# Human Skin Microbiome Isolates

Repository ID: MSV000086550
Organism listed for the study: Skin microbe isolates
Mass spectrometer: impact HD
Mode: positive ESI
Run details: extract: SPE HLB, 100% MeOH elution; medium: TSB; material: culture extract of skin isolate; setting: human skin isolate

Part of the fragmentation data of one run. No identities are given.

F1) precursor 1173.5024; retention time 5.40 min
1173.501 ... 100 | 983.418 ... 3 | 901.372 ... 3 | 897.378 ... 4 | 815.338 ... 3 | 811.343 ... 4 | 729.295 ... 4 | 725.301 ... 4 | 643.263 ... 4 | 639.262 ... 5 | 557.215 ... 3 | 553.224 ... 3 | 471.178 ... 3 | 467.185 ... 2

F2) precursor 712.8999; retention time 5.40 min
530.226 ... 20 | 417.136 ... 65 | 399.125 ... 25 | 302.105 ... 49 | 300.144 ... 21 | 286.126 ... 19 | 284.146 ... 18 | 258.097 ... 19 | 231.064 ... 100 | 229.100 ... 19 | 201.104 ... 28 | 199.160 ... 16 | 187.125 ... 16 | 86.065 ... 21

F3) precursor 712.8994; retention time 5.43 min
417.138 ... 54 | 399.125 ... 21 | 302.105 ... 53 | 286.125 ... 24 | 274.107 ... 15 | 258.093 ... 23 | 231.064 ... 100 | 203.066 ... 15 | 201.105 ... 46 | 199.161 ... 15 | 187.123 ... 23 | 176.019 ... 15 | 129.077 ... 16 | 86.066 ... 31

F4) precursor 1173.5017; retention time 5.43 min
1173.505 ... 100 | 1171.870 ... 6 | 897.384 ... 8 | 668.376 ... 6 | 643.254 ... 6 | 575.288 ... 5 | 553.237 ... 5 | 471.184 ... 7 | 467.196 ... 5 | 453.173 ... 11 | 370.171 ... 6 | 295.112 ... 7 | 223.090 ... 7 | 129.076 ... 8

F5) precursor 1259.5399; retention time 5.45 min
1259.537 ... 100 | 987.396 ... 2 | 983.414 ... 2 | 901.379 ... 2 | 897.379 ... 5 | 815.335 ... 3 | 811.342 ... 3 | 729.300 ... 3 | 725.300 ... 2 | 643.261 ... 3 | 639.258 ... 3 | 553.226 ... 2 | 539.208 ... 3 | 155.049 ... 2

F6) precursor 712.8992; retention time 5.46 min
418.143 ... 12 | 417.137 ... 39 | 399.126 ... 13 | 302.106 ... 37 | 286.128 ... 13 | 284.148 ... 13 | 258.094 ... 15 | 231.062 ... 100 | 229.102 ... 20 | 203.064 ... 13 | 201.105 ... 40 | 199.161 ... 15 | 187.123 ... 14 | 86.066 ... 38

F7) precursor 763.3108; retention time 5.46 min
763.311 ... 100 | 711.288 ... 19 | 625.243 ... 22 | 555.176 ... 16 | 539.208 ... 22 | 487.148 ... 23 | 471.182 ... 16 | 453.168 ... 29 | 401.103 ... 20 | 367.127 ... 39 | 364.119 ... 17 | 333.078 ... 14 | 281.086 ... 37 | 155.049 ... 29

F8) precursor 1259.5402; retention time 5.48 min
1259.537 ... 100 | 987.409 ... 3 | 983.414 ... 2 | 901.363 ... 2 | 897.384 ... 3 | 815.333 ... 3 | 811.339 ... 4 | 729.290 ... 3 | 725.301 ... 5 | 643.253 ... 4 | 639.261 ... 4 | 553.225 ... 2 | 467.188 ... 2 | 367.129 ... 3

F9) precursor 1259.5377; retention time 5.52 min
1259.540 ... 100 | 1069.457 ... 5 | 901.356 ... 4 | 897.373 ... 5 | 811.337 ... 4 | 729.311 ... 6 | 729.279 ... 5 | 639.274 ... 4 | 471.187 ... 7 | 367.126 ... 5

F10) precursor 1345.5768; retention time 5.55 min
1345.576 ... 100 | 987.410 ... 3 | 983.415 ... 2 | 901.368 ... 2 | 897.378 ... 3 | 815.329 ... 2 | 811.346 ... 4 | 729.295 ... 3 | 725.297 ... 3 | 643.258 ... 2 | 639.258 ... 3 | 557.224 ... 2 | 539.205 ... 2 | 453.169 ... 2

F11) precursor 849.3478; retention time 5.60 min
849.348 ... 100 | 712.281 ... 7 | 711.282 ... 7 | 625.254 ... 11 | 557.213 ... 8 | 539.205 ... 7 | 471.179 ... 8 | 469.137 ... 9 | 453.165 ... 16 | 367.129 ... 19 | 299.098 ... 7 | 281.089 ... 14 | 169.112 ... 7 | 155.048 ... 15

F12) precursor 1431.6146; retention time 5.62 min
1431.614 ... 100 | 1241.533 ... 2 | 1159.490 ... 2 | 1069.453 ... 2 | 987.409 ... 3 | 983.422 ... 2 | 901.371 ... 3 | 897.374 ... 2 | 815.340 ... 3 | 811.344 ... 2 | 725.301 ... 2 | 643.260 ... 2 | 639.268 ... 3 | 155.047 ... 3

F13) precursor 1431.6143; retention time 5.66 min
1431.613 ... 100 | 1073.449 ... 2 | 1069.448 ... 3 | 987.410 ... 3 | 984.426 ... 2 | 983.410 ... 4 | 815.340 ... 4 | 811.337 ... 4 | 729.302 ... 2 | 725.299 ... 2 | 639.272 ... 2 | 553.227 ... 2 | 539.209 ... 3 | 155.049 ... 3

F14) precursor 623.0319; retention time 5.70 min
623.031 ... 94 | 558.015 ... 32 | 541.005 ... 9 | 540.004 ... 100 | 477.985 ... 41 | 475.989 ... 21 | 457.979 ... 7 | 455.982 ... 19 | 415.966 ... 15 | 413.971 ... 14 | 393.964 ... 21 | 351.951 ... 9 | 331.943 ... 13 | 289.930 ... 8

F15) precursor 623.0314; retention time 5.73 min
623.031 ... 84 | 558.015 ... 32 | 541.006 ... 9 | 540.004 ... 100 | 477.985 ... 39 | 475.989 ... 24 | 457.978 ... 6 | 455.983 ... 20 | 415.965 ... 14 | 413.970 ... 16 | 393.963 ... 26 | 351.951 ... 8 | 331.943 ... 13 | 289.932 ... 8

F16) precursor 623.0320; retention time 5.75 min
623.031 ... 84 | 558.014 ... 34 | 541.006 ... 9 | 540.004 ... 100 | 477.985 ... 40 | 475.991 ... 25 | 457.978 ... 7 | 455.983 ... 21 | 415.966 ... 15 | 413.971 ... 16 | 393.964 ... 25 | 351.951 ... 12 | 331.944 ... 12 | 289.932 ... 8

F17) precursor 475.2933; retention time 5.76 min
420.230 ... 3 | 419.229 ... 4 | 364.166 ... 15 | 363.165 ... 60 | 325.107 ... 3 | 308.101 ... 17 | 307.098 ... 73 | 252.035 ... 21 | 251.032 ... 100 | 147.093 ... 2 | 86.069 ... 2

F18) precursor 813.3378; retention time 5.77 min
813.335 ... 100 | 811.340 ... 10 | 810.323 ... 7 | 625.248 ... 8 | 553.226 ... 9 | 471.177 ... 9 | 467.182 ... 10 | 453.173 ... 8 | 385.141 ... 9 | 381.142 ... 12 | 367.130 ... 9 | 295.105 ... 10 | 281.087 ... 7 | 155.047 ... 9

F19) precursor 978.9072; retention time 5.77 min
978.903 ... 100 | 926.881 ... 4 | 884.370 ... 4 | 797.329 ... 7 | 729.295 ... 4 | 643.254 ... 3 | 625.248 ... 6 | 539.213 ... 7 | 453.168 ... 9 | 367.129 ... 5 | 259.105 ... 3 | 241.088 ... 5 | 173.059 ... 3 | 155.046 ... 15

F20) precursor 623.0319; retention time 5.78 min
623.032 ... 91 | 558.015 ... 32 | 541.006 ... 10 | 540.004 ... 100 | 477.985 ... 42 | 475.989 ... 21 | 457.982 ... 7 | 455.982 ... 21 | 415.966 ... 15 | 413.970 ... 15 | 393.964 ... 24 | 351.951 ... 10 | 331.944 ... 15 | 289.931 ... 7

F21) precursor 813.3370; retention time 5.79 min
813.338 ... 100 | 720.286 ... 10 | 639.259 ... 9 | 625.249 ... 8 | 557.213 ... 8 | 553.224 ... 9 | 471.179 ... 14 | 468.185 ... 9 | 453.173 ... 9 | 385.138 ... 21 | 381.143 ... 11 | 295.103 ... 8 | 281.088 ... 11 | 155.051 ... 8

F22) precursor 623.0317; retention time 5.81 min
623.031 ... 85 | 558.015 ... 31 | 541.007 ... 8 | 540.004 ... 100 | 477.986 ... 34 | 475.990 ... 24 | 455.983 ... 18 | 415.966 ... 13 | 413.971 ... 15 | 393.965 ... 20 | 351.952 ... 8 | 331.944 ... 11 | 289.931 ... 7 | 269.924 ... 5

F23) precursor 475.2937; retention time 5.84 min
419.229 ... 2 | 365.174 ... 2 | 364.167 ... 16 | 363.164 ... 62 | 325.113 ... 3 | 308.102 ... 21 | 307.098 ... 87 | 269.047 ... 3 | 253.039 ... 2 | 252.037 ... 15 | 251.032 ... 100 | 147.094 ... 2

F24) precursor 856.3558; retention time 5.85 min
856.355 ... 100 | 761.316 ... 7 | 720.785 ... 7 | 643.266 ... 7 | 639.268 ... 8 | 625.245 ... 8 | 553.220 ... 9 | 519.258 ... 7 | 496.315 ... 9 | 468.182 ... 7 | 381.145 ... 16 | 367.137 ... 6 | 281.086 ... 6 | 155.050 ... 9

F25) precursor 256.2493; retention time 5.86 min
256.250 ... 100 | 211.032 ... 2 | 197.112 ... 2 | 172.147 ... 2 | 158.131 ... 2 | 116.079 ... 4 | 102.062 ... 12 | 95.058 ... 2 | 88.045 ... 9 | 83.053 ... 2 | 74.028 ... 2

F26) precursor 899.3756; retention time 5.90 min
899.374 ... 100 | 897.489 ... 10 | 763.315 ... 8 | 761.315 ... 10 | 625.234 ... 8 | 553.223 ... 14 | 471.175 ... 10 | 467.184 ... 15 | 453.173 ... 15 | 385.137 ... 14 | 381.144 ... 11 | 367.128 ... 20 | 281.081 ... 10 | 155.047 ... 10

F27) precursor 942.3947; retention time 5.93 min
942.392 ... 100 | 939.389 ... 4 | 890.373 ... 4 | 847.349 ... 7 | 815.335 ... 4 | 553.225 ... 6 | 471.180 ... 5 | 467.186 ... 5 | 453.168 ... 5 | 385.137 ... 7 | 381.147 ... 7 | 367.129 ... 3 | 281.087 ... 5 | 155.049 ... 9

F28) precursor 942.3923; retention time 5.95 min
942.390 ... 100 | 811.332 ... 5 | 761.814 ... 5 | 725.297 ... 5 | 625.232 ... 5 | 553.222 ... 5 | 539.219 ... 6 | 471.178 ... 7 | 453.169 ... 5 | 385.142 ... 6 | 381.144 ... 14 | 155.047 ... 6

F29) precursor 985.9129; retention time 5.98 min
985.913 ... 100 | 890.376 ... 8 | 847.362 ... 9 | 806.829 ... 5 | 639.253 ... 7 | 557.216 ... 11 | 553.223 ... 5 | 471.179 ... 14 | 467.182 ... 7 | 385.138 ... 7 | 381.148 ... 9 | 367.129 ... 8 | 299.097 ... 5 | 155.048 ... 6

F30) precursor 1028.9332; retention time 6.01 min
1028.934 ... 100 | 1025.576 ... 2 | 890.377 ... 3 | 725.294 ... 3 | 639.273 ... 3 | 553.234 ... 2 | 471.194 ... 4 | 467.184 ... 4 | 345.144 ... 3 | 155.048 ... 13

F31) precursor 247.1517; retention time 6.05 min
165.092 ... 8 | 154.052 ... 28 | 153.042 ... 5 | 149.068 ... 7 | 148.062 ... 17 | 125.064 ... 7 | 124.061 ... 100 | 120.054 ... 29 | 107.031 ... 18 | 98.032 ... 7 | 70.032 ... 5

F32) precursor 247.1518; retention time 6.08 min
165.093 ... 6 | 154.051 ... 28 | 148.063 ... 24 | 125.044 ... 5 | 124.061 ... 100 | 121.056 ... 5 | 120.055 ... 15 | 107.033 ... 14 | 103.027 ... 10 | 98.031 ... 7 | 83.029 ... 6

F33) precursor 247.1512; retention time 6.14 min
154.052 ... 24 | 153.043 ... 5 | 148.065 ... 31 | 125.063 ... 10 | 124.061 ... 100 | 120.054 ... 25 | 107.032 ... 6 | 98.031 ... 10 | 83.028 ... 8

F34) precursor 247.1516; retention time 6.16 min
172.092 ... 5 | 165.092 ... 12 | 154.051 ... 19 | 148.063 ... 23 | 125.065 ... 12 | 124.061 ... 100 | 120.055 ... 21 | 107.032 ... 8 | 98.031 ... 13 | 83.033 ... 7 | 70.031 ... 8

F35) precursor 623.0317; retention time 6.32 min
623.032 ... 94 | 558.014 ... 35 | 541.006 ... 9 | 540.004 ... 100 | 477.986 ... 40 | 475.990 ... 20 | 457.977 ... 7 | 455.982 ... 19 | 415.967 ... 14 | 413.970 ... 14 | 393.963 ... 22 | 351.950 ... 9 | 331.944 ... 11 | 289.931 ... 8

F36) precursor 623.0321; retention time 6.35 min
623.031 ... 94 | 558.015 ... 33 | 541.006 ... 9 | 540.005 ... 100 | 477.986 ... 39 | 475.990 ... 25 | 457.978 ... 6 | 455.983 ... 20 | 415.967 ... 15 | 413.971 ... 15 | 393.964 ... 23 | 351.952 ... 9 | 331.944 ... 12 | 289.931 ... 6

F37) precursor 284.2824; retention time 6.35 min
284.282 ... 100 | 282.264 ... 3 | 130.093 ... 3 | 116.081 ... 4 | 107.057 ... 4 | 102.063 ... 9 | 88.044 ... 11 | 86.066 ... 3 | 83.056 ... 5

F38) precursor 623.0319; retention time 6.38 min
623.032 ... 90 | 558.015 ... 32 | 541.006 ... 9 | 540.004 ... 100 | 477.986 ... 35 | 475.990 ... 22 | 457.978 ... 6 | 455.983 ... 20 | 415.967 ... 12 | 413.970 ... 14 | 393.964 ... 22 | 351.951 ... 9 | 331.944 ... 13 | 289.932 ... 8

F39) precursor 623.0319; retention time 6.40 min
623.031 ... 93 | 558.014 ... 33 | 541.006 ... 8 | 540.004 ... 100 | 477.985 ... 37 | 475.990 ... 21 | 457.979 ... 7 | 455.983 ... 18 | 415.966 ... 13 | 413.971 ... 14 | 393.963 ... 20 | 351.951 ... 8 | 331.945 ... 11 | 289.932 ... 6

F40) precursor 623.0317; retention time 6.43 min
623.032 ... 98 | 558.015 ... 33 | 541.007 ... 11 | 540.004 ... 100 | 477.985 ... 39 | 475.990 ... 25 | 457.979 ... 6 | 455.983 ... 20 | 415.967 ... 12 | 413.970 ... 14 | 393.963 ... 24 | 351.952 ... 9 | 331.944 ... 12 | 289.930 ... 6

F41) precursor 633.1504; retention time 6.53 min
633.151 ... 100 | 361.021 ... 9 | 358.059 ... 6 | 357.060 ... 16 | 356.061 ... 8 | 301.044 ... 8 | 299.051 ... 10 | 284.998 ... 8 | 226.027 ... 6 | 225.042 ... 9 | 225.026 ... 9 | 224.046 ... 6 | 223.049 ... 12 | 73.016 ... 5

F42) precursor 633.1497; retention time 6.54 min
633.151 ... 100 | 373.089 ... 5 | 361.021 ... 6 | 358.062 ... 5 | 357.055 ... 22 | 356.059 ... 18 | 355.061 ... 8 | 301.048 ... 4 | 300.051 ... 6 | 299.049 ... 13 | 286.994 ... 7 | 284.996 ... 5 | 225.031 ... 9 | 223.047 ... 12

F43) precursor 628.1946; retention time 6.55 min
625.039 ... 14 | 371.092 ... 22 | 359.020 ... 23 | 357.058 ... 26 | 356.062 ... 32 | 355.061 ... 100 | 300.050 ... 18 | 299.049 ... 44 | 286.000 ... 14 | 284.997 ... 47 | 281.036 ... 14 | 225.027 ... 47 | 224.048 ... 16 | 223.046 ... 46

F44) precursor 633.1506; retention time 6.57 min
633.151 ... 100 | 361.017 ... 7 | 357.058 ... 22 | 356.062 ... 11 | 355.060 ... 12 | 301.048 ... 12 | 300.048 ... 7 | 299.049 ... 12 | 286.996 ... 9 | 285.999 ... 8 | 284.996 ... 13 | 283.037 ... 8 | 225.043 ... 8 | 223.047 ... 14

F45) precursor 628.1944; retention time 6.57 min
625.035 ... 16 | 371.092 ... 18 | 359.021 ... 38 | 357.060 ... 26 | 356.061 ... 41 | 355.060 ... 100 | 300.051 ... 22 | 299.052 ... 52 | 285.997 ... 13 | 284.998 ... 57 | 281.035 ... 12 | 225.027 ... 42 | 224.048 ... 13 | 223.046 ... 66

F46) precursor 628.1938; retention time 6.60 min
371.093 ... 17 | 360.021 ... 12 | 359.020 ... 27 | 357.059 ... 25 | 356.061 ... 47 | 355.062 ... 100 | 300.049 ... 19 | 299.050 ... 64 | 285.998 ... 15 | 284.997 ... 57 | 281.040 ... 18 | 266.987 ... 16 | 225.028 ... 43 | 223.047 ... 61

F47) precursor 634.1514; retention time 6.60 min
634.151 ... 100 | 359.058 ... 8 | 358.060 ... 21 | 357.062 ... 17 | 356.063 ... 20 | 355.061 ... 10 | 302.050 ... 8 | 285.997 ... 10 | 284.992 ... 10 | 227.027 ... 6 | 225.042 ... 7 | 211.123 ... 6

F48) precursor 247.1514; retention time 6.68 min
217.119 ... 2 | 189.095 ... 3 | 165.092 ... 9 | 154.050 ... 19 | 149.064 ... 3 | 148.064 ... 26 | 125.064 ... 10 | 124.061 ... 100 | 120.054 ... 17 | 107.032 ... 10 | 103.025 ... 8 | 98.031 ... 8 | 83.030 ... 6 | 70.032 ... 5

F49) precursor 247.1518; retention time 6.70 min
245.113 ... 3 | 172.088 ... 4 | 165.092 ... 11 | 155.053 ... 3 | 154.052 ... 10 | 149.064 ... 3 | 148.063 ... 25 | 125.064 ... 8 | 124.061 ... 100 | 120.055 ... 14 | 107.033 ... 12 | 103.025 ... 5 | 98.031 ... 5 | 83.029 ... 9

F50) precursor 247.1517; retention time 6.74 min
189.092 ... 4 | 165.093 ... 7 | 154.051 ... 14 | 149.062 ... 5 | 148.064 ... 29 | 125.068 ... 4 | 124.061 ... 100 | 120.054 ... 26 | 107.032 ... 8 | 98.030 ... 6 | 83.029 ... 9 | 70.033 ... 4

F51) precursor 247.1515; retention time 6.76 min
165.090 ... 8 | 154.052 ... 11 | 149.065 ... 3 | 148.065 ... 26 | 125.062 ... 4 | 124.061 ... 100 | 120.055 ... 17 | 107.032 ... 6 | 98.036 ... 3 | 83.029 ... 4

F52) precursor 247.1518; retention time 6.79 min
189.093 ... 3 | 172.089 ... 4 | 165.090 ... 9 | 154.051 ... 15 | 148.063 ... 25 | 125.064 ... 4 | 124.061 ... 100 | 120.053 ... 15 | 107.031 ... 12 | 103.025 ... 3 | 98.030 ... 5 | 91.024 ... 2 | 83.030 ... 8

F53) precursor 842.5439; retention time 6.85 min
842.543 ... 4 | 511.461 ... 7 | 510.456 ... 38 | 509.454 ... 100 | 299.247 ... 6 | 285.232 ... 7 | 163.058 ... 3 | 162.054 ... 37

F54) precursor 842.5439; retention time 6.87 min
842.539 ... 4 | 511.459 ... 7 | 510.457 ... 34 | 509.453 ... 100 | 299.245 ... 5 | 285.231 ... 6 | 211.188 ... 2 | 163.057 ... 2 | 162.054 ... 36 | 144.042 ... 2

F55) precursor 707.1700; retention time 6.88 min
707.170 ... 100 | 372.096 ... 5 | 361.016 ... 6 | 360.017 ... 5 | 357.060 ... 17 | 356.062 ... 11 | 355.062 ... 13 | 301.044 ... 5 | 300.052 ... 5 | 299.050 ... 15 | 286.994 ... 6 | 225.039 ... 5 | 224.048 ... 5 | 223.047 ... 12

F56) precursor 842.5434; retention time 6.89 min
842.544 ... 4 | 511.460 ... 6 | 510.457 ... 34 | 509.453 ... 100 | 299.245 ... 5 | 285.231 ... 7 | 211.187 ... 2 | 163.057 ... 3 | 162.054 ... 37 | 144.041 ... 3 | 111.089 ... 3

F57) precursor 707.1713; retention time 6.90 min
707.170 ... 100 | 361.017 ... 13 | 359.019 ... 8 | 358.062 ... 7 | 357.059 ... 22 | 356.061 ... 18 | 355.060 ... 23 | 301.050 ... 12 | 299.050 ... 18 | 286.998 ... 9 | 284.997 ... 7 | 225.040 ... 7 | 224.047 ... 6 | 223.047 ... 12

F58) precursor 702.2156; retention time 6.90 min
429.082 ... 26 | 371.094 ... 21 | 360.021 ... 20 | 359.021 ... 55 | 357.059 ... 29 | 356.061 ... 44 | 355.061 ... 100 | 300.051 ... 21 | 299.049 ... 66 | 284.997 ... 41 | 281.039 ... 18 | 266.985 ... 15 | 225.027 ... 24 | 223.047 ... 56

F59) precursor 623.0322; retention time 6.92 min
623.031 ... 94 | 558.015 ... 31 | 541.006 ... 9 | 540.004 ... 100 | 477.986 ... 37 | 475.989 ... 20 | 457.977 ... 7 | 455.983 ... 20 | 415.966 ... 11 | 413.970 ... 13 | 393.964 ... 21 | 351.951 ... 7 | 331.944 ... 11 | 289.932 ... 6

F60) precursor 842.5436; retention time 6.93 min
842.546 ... 3 | 511.463 ... 7 | 510.458 ... 35 | 509.454 ... 100 | 299.247 ... 7 | 285.231 ... 6 | 211.187 ... 2 | 163.059 ... 3 | 162.054 ... 34 | 144.042 ... 3

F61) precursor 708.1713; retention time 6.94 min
708.173 ... 100 | 361.020 ... 8 | 360.022 ... 4 | 359.019 ... 5 | 358.058 ... 6 | 357.059 ... 16 | 356.061 ... 12 | 355.058 ... 6 | 301.045 ... 7 | 300.058 ... 6 | 286.994 ... 3 | 284.995 ... 6 | 284.806 ... 4 | 223.051 ... 5

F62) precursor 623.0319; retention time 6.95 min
623.032 ... 93 | 558.016 ... 32 | 541.006 ... 10 | 540.004 ... 100 | 477.984 ... 38 | 475.991 ... 23 | 457.979 ... 6 | 455.982 ... 21 | 415.966 ... 13 | 413.971 ... 14 | 393.963 ... 23 | 351.951 ... 11 | 331.944 ... 13 | 289.932 ... 5

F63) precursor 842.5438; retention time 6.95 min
842.545 ... 3 | 511.458 ... 8 | 510.456 ... 32 | 509.454 ... 100 | 299.245 ... 7 | 285.230 ... 4 | 211.187 ... 2 | 163.057 ... 4 | 162.054 ... 38 | 126.029 ... 2 | 111.090 ... 2

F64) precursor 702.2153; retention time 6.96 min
429.082 ... 18 | 371.094 ... 19 | 361.013 ... 12 | 360.022 ... 14 | 359.019 ... 31 | 357.060 ... 26 | 356.063 ... 36 | 355.062 ... 100 | 341.008 ... 13 | 299.051 ... 49 | 284.996 ... 31 | 281.037 ... 23 | 225.028 ... 15 | 223.046 ... 34

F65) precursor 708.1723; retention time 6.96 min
708.167 ... 100 | 551.330 ... 11 | 537.479 ... 8 | 357.064 ... 12 | 356.063 ... 8 | 301.048 ... 11 | 300.049 ... 8 | 224.046 ... 7 | 223.043 ... 11 | 184.867 ... 13

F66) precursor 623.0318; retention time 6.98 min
623.031 ... 89 | 558.014 ... 32 | 541.006 ... 9 | 540.004 ... 100 | 477.986 ... 39 | 475.989 ... 22 | 457.980 ... 5 | 455.982 ... 18 | 415.967 ... 13 | 413.972 ... 15 | 393.963 ... 21 | 351.951 ... 7 | 331.944 ... 11 | 289.932 ... 7

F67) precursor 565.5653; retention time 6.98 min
565.563 ... 6 | 328.333 ... 5 | 327.325 ... 24 | 311.302 ... 24 | 310.299 ... 84 | 309.317 ... 15 | 300.296 ... 5 | 299.294 ... 25 | 284.277 ... 5 | 283.271 ... 30 | 282.267 ... 100 | 281.282 ... 21 | 171.043 ... 4 | 81.038 ... 4

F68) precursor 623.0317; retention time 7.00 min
623.031 ... 86 | 558.015 ... 35 | 541.005 ... 9 | 540.004 ... 100 | 477.985 ... 36 | 475.990 ... 22 | 457.976 ... 7 | 455.983 ... 21 | 415.966 ... 14 | 413.970 ... 14 | 393.964 ... 23 | 351.950 ... 9 | 331.944 ... 12 | 289.930 ... 7

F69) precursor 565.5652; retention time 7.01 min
565.564 ... 5 | 563.358 ... 2 | 328.325 ... 2 | 327.326 ... 19 | 312.307 ... 3 | 311.304 ... 22 | 310.300 ... 90 | 309.315 ... 13 | 300.295 ... 6 | 299.292 ... 17 | 284.279 ... 7 | 283.271 ... 19 | 282.267 ... 100 | 281.283 ... 13

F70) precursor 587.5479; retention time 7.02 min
587.549 ... 100 | 586.043 ... 7 | 585.432 ... 4 | 559.018 ... 4 | 558.012 ... 23 | 475.998 ... 4 | 437.198 ... 3 | 373.957 ... 3 | 171.052 ... 3

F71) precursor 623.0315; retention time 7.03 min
623.031 ... 92 | 558.016 ... 31 | 541.007 ... 9 | 540.004 ... 100 | 477.985 ... 41 | 475.990 ... 22 | 457.979 ... 7 | 455.983 ... 19 | 415.967 ... 14 | 413.970 ... 15 | 393.964 ... 23 | 351.952 ... 9 | 331.945 ... 12 | 289.932 ... 8

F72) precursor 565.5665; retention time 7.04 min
565.565 ... 4 | 328.332 ... 7 | 327.327 ... 20 | 312.307 ... 5 | 311.304 ... 22 | 310.299 ... 94 | 309.313 ... 25 | 300.297 ... 4 | 299.294 ... 24 | 284.280 ... 3 | 283.271 ... 20 | 282.266 ... 100 | 281.281 ... 18 | 190.880 ... 3

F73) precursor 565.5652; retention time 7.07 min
565.567 ... 4 | 328.328 ... 6 | 327.326 ... 24 | 312.307 ... 3 | 311.301 ... 20 | 310.300 ... 100 | 309.316 ... 17 | 300.299 ... 6 | 299.295 ... 22 | 284.276 ... 4 | 283.269 ... 24 | 282.267 ... 95 | 281.284 ... 11

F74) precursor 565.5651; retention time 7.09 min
565.566 ... 5 | 328.328 ... 4 | 327.326 ... 21 | 312.312 ... 3 | 311.301 ... 22 | 310.300 ... 83 | 309.316 ... 18 | 300.299 ... 4 | 299.295 ... 20 | 284.275 ... 3 | 283.270 ... 24 | 282.267 ... 100 | 281.283 ... 16

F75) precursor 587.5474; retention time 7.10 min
587.547 ... 100 | 586.044 ... 6 | 585.442 ... 4 | 558.018 ... 15 | 475.989 ... 2 | 455.979 ... 1 | 310.292 ... 1

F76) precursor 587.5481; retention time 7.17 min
587.548 ... 100 | 586.046 ... 1 | 585.442 ... 1 | 584.273 ... 1 | 558.012 ... 12 | 475.994 ... 1

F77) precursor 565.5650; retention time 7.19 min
565.571 ... 3 | 328.329 ... 5 | 327.326 ... 17 | 312.309 ... 3 | 311.304 ... 21 | 310.300 ... 94 | 309.315 ... 16 | 300.298 ... 5 | 299.293 ... 18 | 284.275 ... 3 | 283.270 ... 21 | 282.266 ... 100 | 281.282 ... 15

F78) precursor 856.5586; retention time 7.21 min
856.559 ... 6 | 525.475 ... 7 | 524.474 ... 34 | 523.470 ... 100 | 334.077 ... 2 | 300.252 ... 3 | 299.247 ... 14 | 162.054 ... 38 | 144.041 ... 3

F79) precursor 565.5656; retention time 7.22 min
565.563 ... 3 | 328.329 ... 5 | 327.326 ... 18 | 312.306 ... 3 | 311.303 ... 23 | 310.300 ... 90 | 309.315 ... 15 | 300.296 ... 4 | 299.294 ... 20 | 283.270 ... 23 | 282.267 ... 100 | 281.284 ... 15

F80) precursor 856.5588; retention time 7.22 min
856.556 ... 4 | 525.476 ... 7 | 524.473 ... 34 | 523.470 ... 100 | 334.080 ... 2 | 300.250 ... 2 | 299.248 ... 12 | 162.054 ... 29

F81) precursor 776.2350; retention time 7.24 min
430.084 ... 11 | 429.082 ... 18 | 371.093 ... 32 | 360.021 ... 13 | 359.019 ... 38 | 357.060 ... 20 | 356.061 ... 32 | 355.061 ... 100 | 299.050 ... 42 | 284.997 ... 23 | 281.037 ... 13 | 225.027 ... 17 | 223.046 ... 34 | 167.035 ... 12

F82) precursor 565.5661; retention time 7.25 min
565.561 ... 4 | 328.331 ... 4 | 327.326 ... 19 | 312.308 ... 3 | 311.304 ... 25 | 310.300 ... 96 | 309.315 ... 15 | 300.297 ... 5 | 299.293 ... 17 | 284.275 ... 3 | 283.270 ... 20 | 282.267 ... 100 | 281.283 ... 19

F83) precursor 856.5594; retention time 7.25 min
856.562 ... 4 | 525.475 ... 7 | 524.473 ... 34 | 523.470 ... 100 | 300.250 ... 2 | 299.246 ... 13 | 162.054 ... 32

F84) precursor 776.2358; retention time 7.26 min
429.083 ... 19 | 371.093 ... 25 | 360.020 ... 12 | 359.020 ... 33 | 357.060 ... 20 | 356.061 ... 33 | 355.061 ... 100 | 341.008 ... 12 | 300.052 ... 12 | 299.051 ... 43 | 284.997 ... 27 | 281.038 ... 12 | 225.028 ... 11 | 223.047 ... 25

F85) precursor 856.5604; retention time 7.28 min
856.554 ... 5 | 525.474 ... 8 | 524.473 ... 35 | 523.469 ... 100 | 299.248 ... 11 | 162.054 ... 30

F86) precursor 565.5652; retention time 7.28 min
565.565 ... 5 | 328.330 ... 5 | 327.327 ... 22 | 312.307 ... 2 | 311.303 ... 21 | 310.300 ... 100 | 309.315 ... 15 | 300.297 ... 4 | 299.295 ... 18 | 284.272 ... 2 | 283.271 ... 19 | 282.267 ... 96 | 281.282 ... 15

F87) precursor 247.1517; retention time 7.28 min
165.092 ... 8 | 154.049 ... 10 | 149.071 ... 2 | 148.064 ... 21 | 125.063 ... 4 | 124.061 ... 100 | 120.055 ... 15 | 108.038 ... 2 | 107.032 ... 9 | 98.032 ... 4 | 83.029 ... 4 | 70.031 ... 2

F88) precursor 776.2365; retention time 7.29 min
429.082 ... 25 | 371.093 ... 28 | 360.021 ... 12 | 359.021 ... 41 | 357.059 ... 22 | 356.061 ... 42 | 355.061 ... 100 | 300.050 ... 13 | 299.050 ... 49 | 284.998 ... 25 | 281.039 ... 16 | 225.028 ... 16 | 223.048 ... 31 | 167.034 ... 11

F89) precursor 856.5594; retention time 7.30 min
856.560 ... 5 | 525.477 ... 8 | 524.472 ... 34 | 523.469 ... 100 | 300.250 ... 2 | 299.246 ... 11 | 163.058 ... 2 | 162.054 ... 35

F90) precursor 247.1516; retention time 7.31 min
189.097 ... 2 | 172.093 ... 2 | 165.090 ... 12 | 154.050 ... 7 | 149.063 ... 4 | 148.064 ... 20 | 125.064 ... 7 | 124.061 ... 100 | 120.054 ... 11 | 107.032 ... 8

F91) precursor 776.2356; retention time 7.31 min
429.082 ... 19 | 371.091 ... 34 | 361.024 ... 12 | 360.019 ... 17 | 359.020 ... 41 | 357.059 ... 28 | 356.062 ... 31 | 355.062 ... 100 | 341.008 ... 14 | 301.048 ... 14 | 299.050 ... 33 | 284.996 ... 23 | 225.027 ... 13 | 223.046 ... 25
